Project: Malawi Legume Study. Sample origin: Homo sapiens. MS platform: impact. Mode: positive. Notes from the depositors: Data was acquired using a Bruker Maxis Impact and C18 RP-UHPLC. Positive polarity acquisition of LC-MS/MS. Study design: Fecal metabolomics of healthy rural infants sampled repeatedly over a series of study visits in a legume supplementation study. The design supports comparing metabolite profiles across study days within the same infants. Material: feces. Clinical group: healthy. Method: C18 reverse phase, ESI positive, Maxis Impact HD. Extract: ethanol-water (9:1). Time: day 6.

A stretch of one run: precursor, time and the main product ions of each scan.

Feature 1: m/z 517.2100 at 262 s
strong (>30%): 142.9354
medium (5-30%): 80.0512 89.0570 102.0504 102.0661 104.0273 124.0770 133.0755 134.0846 144.0770 146.0906 155.0970 160.9356 163.0297 175.0983 177.1083 208.1311 218.0939 221.1273 249.1197 255.8631 309.1797 326.1422 387.0793 482.3178 493.9143 510.9224 514.3107

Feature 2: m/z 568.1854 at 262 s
strong (>30%): 89.0565 124.0774 133.0829 146.0907 177.1079
medium (5-30%): 80.0517 87.0406 102.0648 117.0880 144.0714 155.0944 166.0856 168.1039 175.0899 178.1119 188.0975 190.1160 199.1198 210.1096 212.1279 221.1335 232.1263 254.1365 265.1615 276.1524 298.1607 437.2290 525.2759

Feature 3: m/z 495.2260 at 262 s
strong (>30%): 89.0566 124.0760 133.0839 397.2659
medium (5-30%): 87.0404 89.0408 102.0689 137.0601 144.0730 146.0903 153.1920 166.0890 167.0893 179.1341 188.1031 190.1144 195.1206 221.1313 249.8809 280.1496 297.8965 300.1472 308.8161 357.2636 359.1813 398.2654 428.2662 469.2586

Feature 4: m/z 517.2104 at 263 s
strong (>30%): 89.0591 142.9339
medium (5-30%): 102.0618 133.0790 139.0497 144.0719 146.0907 152.0611 155.0973 164.0944 168.1023 176.9823 177.1076 207.0508 221.1195 244.0988 270.1137 285.7970 302.0064 346.1748 394.2024 399.2835 414.6515 415.2267 469.2427 475.9090 511.7124 513.2531

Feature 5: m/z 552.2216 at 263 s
strong (>30%): 89.0578 102.0658 124.0790 133.0834 146.0913 177.1090 395.2204 413.2285 529.2082 530.2076
medium (5-30%): 80.0526 87.0428 115.0749 155.0937 164.1008 166.0883 168.1056 190.1199 199.1241 221.1311 232.1301 243.1461 431.2398 432.2485 493.1842 494.1921 511.1928 512.1951

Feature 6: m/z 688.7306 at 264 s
strong (>30%): 89.0575 102.0654 124.0779 133.0834 177.1096
medium (5-30%): 80.0518 87.0413 90.0611 117.0894 134.0871 144.0738 146.0893 155.0966 166.0871 168.1049 178.1115 188.1000 190.1185 199.1228 210.1103 212.1285 221.1366 235.7930 243.1459 254.1413 265.1539 276.1498 287.1725

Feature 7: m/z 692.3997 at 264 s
strong (>30%): 89.0578 133.0834 177.1110 221.1345
medium (5-30%): 80.0527 87.0416 90.0613 102.0659 117.0890 124.0773 144.0749 146.0911 155.0941 164.0990 166.0884 168.1036 175.0943 188.1005 190.1183 199.1270 207.0537 210.1145 212.1305 243.1513 254.1411 265.1575 287.1753 298.1658

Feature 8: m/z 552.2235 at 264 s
strong (>30%): 89.0583 133.0829 413.2289 511.1957 529.2056
medium (5-30%): 87.0421 102.0651 124.0791 131.0642 144.0743 146.0925 155.0975 166.0836 168.1060 175.0877 177.1112 188.1002 190.1216 210.1165 221.1362 254.1407 395.2187 414.2354 431.2409 432.2420 512.2053 530.2073 531.2151

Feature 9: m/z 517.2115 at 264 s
strong (>30%): 89.0573 102.0676 124.0784 133.0836 142.9371 177.1073
medium (5-30%): 81.0683 87.8618 88.0188 90.0597 111.0686 123.1157 126.0120 137.0600 146.0918 155.0996 159.1017 187.0869 218.0949 235.1051 237.1332 245.7678 279.1045 353.9067 359.1808 476.0042 503.9264 515.3245

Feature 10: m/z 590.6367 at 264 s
strong (>30%): 89.0577 102.0657 124.0784 133.0834 146.0922 177.1104
medium (5-30%): 80.0534 87.0410 90.0614 117.0905 131.0668 155.0965 164.1032 166.0862 168.1054 175.0913 178.1114 188.1015 190.1187 199.0907 199.1224 210.1175 219.1163 221.1350 232.1284 235.7912 243.1499 265.1556

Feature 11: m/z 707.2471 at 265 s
strong (>30%): 89.0584 124.0800 133.0846 177.1099 221.1349
medium (5-30%): 80.0535 87.0423 90.0615 102.0648 117.0892 155.0980 166.0880 168.1053 175.0936 188.1026 190.1164 199.1201 210.1168 232.1256 243.1469 254.1446 265.1624 287.1559 298.1687 309.1790 331.1886 375.1952 613.3322

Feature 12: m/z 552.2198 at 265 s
strong (>30%): 89.0575 133.0840 413.2302 529.2103 530.2147
medium (5-30%): 80.0535 90.0605 102.0633 124.0788 146.0911 155.0961 164.0983 166.0871 177.1109 188.1013 243.1476 251.0963 254.1362 298.1618 395.2178 414.2377 431.2391 438.2263 493.1922 494.1971 511.1944 531.2037 552.2244

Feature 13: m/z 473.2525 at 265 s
strong (>30%): 357.2718 358.2777
medium (5-30%): 102.0703 149.1288 175.1454 177.1156 215.1736 217.1993 275.1976 359.2761
weak (<5%): 135.1169 193.0302 265.0720 371.9956 375.2903 431.2265

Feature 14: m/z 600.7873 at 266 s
strong (>30%): 89.0580 124.0796 133.0833 146.0906 177.1100
medium (5-30%): 80.0533 87.0417 90.0613 102.0651 117.0897 131.0672 134.0878 144.0735 155.0974 164.1040 166.0887 168.1052 175.0920 188.1014 190.1203 199.1240 210.1150 215.1405 221.1353 227.8797 232.1279 243.1505 265.1630

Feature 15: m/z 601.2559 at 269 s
strong (>30%): 89.0567 133.0828 299.1395
medium (5-30%): 80.0334 80.0527 87.0417 102.0628 144.0721 146.0918 155.1035 164.0744 167.0859 177.1120 199.1169 210.1145 212.1265 221.1382 232.1286 243.1321 264.8003 272.1410 299.1037 300.1428 303.1395 307.8534 399.8840 486.3292 601.2528

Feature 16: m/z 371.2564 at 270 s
strong (>30%): 353.2410 355.2587 371.2538
medium (5-30%): 79.0518 109.0994 132.0993 133.9982 136.9634 137.0945 147.1150 179.0878 185.1293 187.1075 211.1463 232.1746 234.9175 239.1794 246.1554 255.1746 256.9863 266.9705 271.9311 274.1374 276.1813 299.2149 335.2374 351.0739 354.2576

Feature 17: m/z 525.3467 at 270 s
strong (>30%): 525.3485
medium (5-30%): 102.0659 107.9989 144.0765 150.0891 166.0854 177.0537 182.1557 182.9863 219.1611 221.0863 234.1529 239.7828 253.0414 274.0149 320.2589 330.2500 341.2999 363.1827 376.2580 424.2265 428.0180 435.2630 448.2131 449.7073 461.6671 472.7737 507.3244

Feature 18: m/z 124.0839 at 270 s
strong (>30%): 124.0839
medium (5-30%): 84.9602 96.0843 99.9356 112.0369 118.0053 121.0890

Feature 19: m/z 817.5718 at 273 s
strong (>30%): 355.2591 373.2695
medium (5-30%): 356.2617 374.2730 817.5732
weak (<5%): 245.1493 799.5626

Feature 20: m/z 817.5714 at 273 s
strong (>30%): 355.2589 373.2686
medium (5-30%): 356.2626 374.2726 799.5622 817.5716
weak (<5%): 213.1610 245.1514 391.2797

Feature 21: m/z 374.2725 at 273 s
strong (>30%): 355.2586
medium (5-30%): 145.0992 159.1143 185.1303 199.1453 213.1606 239.1757 245.1499 254.1993 356.2615 374.2736
weak (<5%): 171.1147 227.1779 337.2503 357.2651

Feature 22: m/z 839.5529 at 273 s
strong (>30%): 431.2711
medium (5-30%): 355.2584 356.2638 432.2735 449.2800 839.5530
weak (<5%): 373.2697

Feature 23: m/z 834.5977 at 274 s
strong (>30%): 355.2593 373.2688 426.3164 431.2715
medium (5-30%): 356.2624 374.2723 391.2814 427.3217 432.2752 449.2792 817.5700 818.5699
weak (<5%): 337.2498 632.4026

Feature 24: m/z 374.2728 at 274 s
strong (>30%): 355.2590 356.2636
medium (5-30%): 145.0986 159.1145 199.1466 213.1602 239.1773 245.1504 254.1990 374.2738
weak (<5%): 131.0823 185.1310 273.1826 337.2483

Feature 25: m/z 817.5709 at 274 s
strong (>30%): 355.2591 373.2668
medium (5-30%): 213.1624 356.2613 357.2678 374.2741 391.2768 799.5605 817.5729
weak (<5%): 161.1280

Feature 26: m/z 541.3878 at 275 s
strong (>30%): 117.0884 175.1305
medium (5-30%): 89.0564 145.0993 151.0587 162.1117 163.1125 176.1377 177.1098 210.1152 233.1691 234.1825 254.9918 270.9583 285.1557 314.8727 337.2428 356.0459 395.1767 407.1061 426.1889 441.3334 442.3245 446.2227 447.5185 461.2358 508.2882 526.1245

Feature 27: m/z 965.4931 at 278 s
strong (>30%): 507.1246 965.4948
medium (5-30%): 331.0919 963.0028
weak (<5%): 191.1183 215.0123 264.1039 299.0651 299.1385 332.0985 356.0925 377.2701 383.0501 445.1191 448.5288 458.1463 481.3527 489.0715 508.1215 508.1554 523.0888 525.1266 668.2558 671.9384 681.2987 890.4621 915.8185 962.2613

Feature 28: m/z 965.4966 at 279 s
strong (>30%): 507.1278 965.4976
medium (5-30%): 331.0970 379.0836 427.1156 446.1330 508.0930 508.1389 733.2998
weak (<5%): 83.0198 174.9741 205.1589 209.1698 217.0270 295.9471 301.0776 314.9198 416.1312 422.0223 445.1338 462.1505 479.1227 488.4030 525.0109 611.2573 722.1166 740.0291 798.5488

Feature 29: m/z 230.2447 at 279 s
strong (>30%): 230.2461
medium (5-30%): 129.9444 133.0013 162.0350 189.1144 190.0939 199.0728 212.2324 219.0149

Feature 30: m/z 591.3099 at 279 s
strong (>30%): 180.0994 303.1674
medium (5-30%): 89.0574 144.0749 146.0939 164.0694 181.1022 282.9506 301.1503 302.1677 303.1242 304.1701 343.1574 466.2530 468.2417 469.2493 573.2772 589.2739 591.3082
weak (<5%): 124.0756 175.0901 177.1094 211.1217 271.1406 320.1149 345.1782 466.2231 565.2431

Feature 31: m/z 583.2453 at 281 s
strong (>30%): 297.1206 583.2503
medium (5-30%): 86.0972 89.0573 113.0569 124.0764 137.0746 142.1178 196.0169 199.0189 210.1111 225.1016 245.1667 298.1183 299.1375 337.1042 340.1382 388.0934 402.1841 420.0637 451.8041 464.4906 481.1103 494.0287 566.8843 580.6675 581.2841 581.3693

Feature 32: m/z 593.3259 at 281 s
strong (>30%): 180.0994 301.1529 303.1666 304.1692 468.2437
medium (5-30%): 124.0776 164.0673 177.1123 181.1033 302.1554 343.1616 344.1672 466.2255 591.3128 593.3249
weak (<5%): 89.0577 134.0974 136.0733 207.7881 337.1088 467.2341 470.2536

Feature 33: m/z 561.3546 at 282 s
strong (>30%): 561.3512
medium (5-30%): 103.0547 117.0903 124.0740 133.0966 164.1514 177.0737 189.1641 215.1777 221.0090 222.1440 229.9619 240.0844 253.2565 255.0789 255.2166 265.1418 290.9019 291.2051 309.1825 366.3096 367.3333 368.3346 420.3255 467.1237 512.5350 523.5793 538.1769

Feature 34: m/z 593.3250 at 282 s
strong (>30%): 180.1004 301.1500 303.1657 304.1702
medium (5-30%): 124.0774 136.0773 164.0704 166.0908 177.1100 181.1035 211.9361 301.9635 302.1544 303.1270 343.1639 466.2278 468.2423 469.2382 591.3138 593.3235
weak (<5%): 89.0587 243.1572 305.1727 344.1711 417.3372 467.2342 590.1360

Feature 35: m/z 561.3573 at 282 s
strong (>30%): 561.3563
medium (5-30%): 85.0612 135.1173 136.0064 141.0107 149.1281 184.9846 214.9515 221.1238 239.1020 247.0541 283.2354 321.6899 326.6811 343.1992 367.3337 369.2825 381.1230 395.4700 425.4743 444.0339 446.1342 453.9806 461.2968 481.1385 497.9824 545.3732 559.2895

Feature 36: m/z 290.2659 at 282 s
strong (>30%): 242.2469 290.2667
medium (5-30%): 98.9836 118.0839 123.1121 144.0982 177.0110 216.1078 224.1244 229.1033 231.0746 243.0274 245.0017 272.2502 288.2571
weak (<5%): 123.0771 195.0180 205.8163 253.0458 273.2587

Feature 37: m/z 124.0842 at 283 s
strong (>30%): 124.0853
medium (5-30%): 80.0459 82.0641 111.0235

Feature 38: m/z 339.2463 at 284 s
strong (>30%): 337.1006
medium (5-30%): 337.0489 339.2481

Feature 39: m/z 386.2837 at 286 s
strong (>30%): 386.2847
medium (5-30%): 85.0263 95.0845 109.1004 127.1003 135.1090 144.1003 145.1003 183.1683 187.0800 233.1168 299.2877 301.1790 369.6800
weak (<5%): 111.1176 153.0618 178.0420 189.1213 195.1357 204.1726 229.1530 255.1500 275.1708 278.0736 300.0515 309.1069 318.9094 384.2542

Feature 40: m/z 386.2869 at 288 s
strong (>30%): 386.2864
medium (5-30%): 81.0677 95.0816 109.0994 165.1678 384.2582
weak (<5%): 84.0813 93.0688 111.1167 133.9681 144.0960 148.0514 155.0651 163.1518 174.9044 189.1629 210.0265 220.1207 221.1570 243.1643 273.0757 301.9913 309.0201 334.9933 343.1781 368.3348 384.1626 384.1957

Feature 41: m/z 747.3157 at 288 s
strong (>30%): 299.1351 300.1410 461.1898
medium (5-30%): 209.0794 240.1004 241.0735 241.0957 241.1227 268.1232 271.0833 301.1424 323.1266 336.8688 348.9601 351.0324 381.4125 403.9582 426.0510 426.4941 443.1724 461.1147 461.1372 462.1853 505.6046 623.0352 640.0797 644.9340 659.0439

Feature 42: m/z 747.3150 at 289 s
strong (>30%): 299.1358 461.1900
medium (5-30%): 229.1461 257.1254 300.1353 329.8552 454.6540 462.1887 499.0551 503.0742 523.8203 585.2590 586.2621 587.2815 607.7485 679.4224 685.3738 727.0295 747.3231
weak (<5%): 188.1026 303.1415 374.1454 395.9647 575.9435 600.7075 640.2937 693.2569 712.3646

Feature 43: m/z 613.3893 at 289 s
strong (>30%): 365.3136 383.3246 384.3366
medium (5-30%): 133.1032 135.1177 141.0189 149.1319 159.0275 177.0316 185.1306 187.0961 189.1621 203.1783 213.1567 214.1773 215.1749 227.1710 243.2213 274.9889 276.1976 293.8979 332.7195 395.2253 401.3425 422.3381 522.4833 541.3502 577.3641

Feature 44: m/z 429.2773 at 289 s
strong (>30%): 429.2782
medium (5-30%): 111.0784 118.0805 134.1006 145.0954 148.9990 163.0040 164.9317 165.0915 169.0788 201.0303 207.0566 216.9460 232.9357 245.0749 268.9294 299.1358 322.9662 325.6510 339.2075 339.2696 357.1979 367.2905 379.9922 386.2303 411.2920 427.1050
weak (<5%): 86.9085

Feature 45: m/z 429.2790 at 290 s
strong (>30%): 429.2784
medium (5-30%): 84.9608 87.0421 99.0755 129.0638 135.8554 165.0880 171.1088 189.1220 203.0520 211.9704 228.1851 244.9183 250.9135 260.1760 300.9930 304.1237 325.1815 359.1802 377.0024 380.1508 381.1447 394.1419 403.2235 407.0598 408.1080 411.2872 413.3183

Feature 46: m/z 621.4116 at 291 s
strong (>30%): 540.0000 621.4136
medium (5-30%): 182.9678 210.9202 212.9112 241.9405 243.9390 245.9361 246.9192 247.9307 248.9136 267.9380 269.9397 285.9504 287.9419 289.9399 290.9193 311.9431 331.9483 351.9562 393.9693 413.9756 415.9713 455.9823 475.9889 477.9843 541.0085 558.0140

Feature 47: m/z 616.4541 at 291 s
strong (>30%): 89.0562 127.1107 141.0159 229.9230 245.9370 246.9177 247.9284 267.9371 269.9327 285.9514 287.9430 289.9361 290.9240 329.9575 333.9520 365.3131 373.9578 383.3303 384.3284 393.9635 431.2398 454.2286 455.9799 475.9901 511.1868 540.0000 599.4235 616.4619

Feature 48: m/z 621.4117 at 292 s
strong (>30%): 621.4103
medium (5-30%): 245.9354 247.9304 274.9317 287.9439 331.9530 393.9680 413.9729 415.9687 455.9841 475.9843 477.9836 539.9998 558.0074
weak (<5%): 241.9415 243.9385 246.9183 265.9457 267.9377 269.9337 288.9249 289.9391 290.9232 291.9326 309.9483 329.9524 351.9540 411.9821

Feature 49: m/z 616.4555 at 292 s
strong (>30%): 133.0865 175.1310 227.9265 243.9317 245.9343 265.9419 269.9338 274.9325 290.9208 291.2118 331.9529 351.9580 383.3226 393.9706 413.9737 415.9706 475.9828 540.0046 599.4284 616.4488
medium (5-30%): 89.0557 247.9382 254.9280 267.9384 268.9309 288.9235 401.3473 506.9955

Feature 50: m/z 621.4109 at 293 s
strong (>30%): 621.4119
medium (5-30%): 243.9388 245.9360 247.9279 269.9337 287.9417 289.9384 290.9249 331.9500 393.9641 413.9746 455.9812 475.9863 477.9833 539.9997 558.0110
weak (<5%): 186.9614 212.9151 246.9171 254.9233 274.9266 285.9469 291.9340 311.9483 329.9536 349.9624 478.9844 541.0055

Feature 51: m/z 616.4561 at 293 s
strong (>30%): 117.0924 201.1606 208.9616 233.1763 245.9371 247.9293 287.9448 291.2198 331.9589 413.9758 455.9818 475.9796 540.0100 599.4253 616.4540
medium (5-30%): 89.0533 175.1322 230.9272 232.9202 243.9423 246.9197 248.9060 262.9332 269.9349 293.0982 393.9760 477.9815 574.0539
